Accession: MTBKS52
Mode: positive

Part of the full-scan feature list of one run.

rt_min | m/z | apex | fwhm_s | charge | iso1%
0.77 | 762.680 | 9.7e1 | 3 | - | -
0.78 | 526.766 | 4.8e2 | 4 | - | -
0.78 | 274.879 | 4.1e2 | 4 | - | -
0.78 | 442.804 | 3.5e2 | 3 | - | -
0.78 | 510.793 | 1.4e2 | 3 | - | -
0.78 | 862.620 | 1.3e2 | 3 | - | -
0.78 | 276.880 | 1.1e2 | 3 | - | -
0.78 | 1016.574 | 6.8e1 | 2 | - | -
0.78 | 1031.546 | 6.2e1 | 3 | - | -
0.79 | 290.851 | 2.9e3 | 3 | - | -
0.79 | 292.853 | 8.9e2 | 3 | - | -
0.79 | 458.776 | 7.8e2 | 3 | 1 | 5
0.79 | 544.738 | 5.0e2 | 4 | 1 | 10
0.79 | 208.889 | 4.8e2 | 3 | - | -
0.79 | 374.816 | 1.7e2 | 2 | - | -
0.79 | 444.804 | 1.5e2 | 3 | - | -
0.79 | 864.615 | 1.0e2 | 3 | - | -
0.79 | 700.653 | 1.0e2 | 2 | - | -
0.79 | 780.643 | 9.4e1 | 2 | - | -
0.79 | 1033.528 | 5.8e1 | 2 | - | -
0.79 | 1192.472 | 5.2e1 | 3 | - | -
0.79 | 1022.531 | 5.1e1 | 2 | - | -
0.79 | 1352.424 | 4.5e1 | 2 | - | -
0.79 | 1199.473 | 4.1e1 | 3 | - | -
0.79 | 955.559 | 4.1e1 | 3 | - | -
0.79 | 122.925 | 9.5e2 | 2 | - | -
0.79 | 124.926 | 1.9e2 | 3 | - | -
0.79 | 190.919 | 1.7e2 | 3 | - | -
0.79 | 712.664 | 1.0e2 | 3 | - | -
0.79 | 1048.526 | 7.7e1 | 3 | - | -
0.81 | 175.124 | 1.5e2 | 3 | - | -
0.81 | 214.854 | 7.4e1 | 3 | - | -
0.82 | 171.021 | 1.3e2 | 2 | - | -
0.83 | 174.899 | 1.6e2 | 3 | - | -
0.83 | 134.049 | 8.4e1 | 2 | - | -
0.84 | 147.079 | 4.6e2 | 4 | - | -
0.84 | 104.106 | 4.3e2 | 4 | 1 | 9
0.85 | 130.049 | 4.7e2 | 3 | - | -
0.85 | 258.114 | 1.1e2 | 3 | - | -
0.85 | 120.069 | 4.2e1 | 3 | - | -
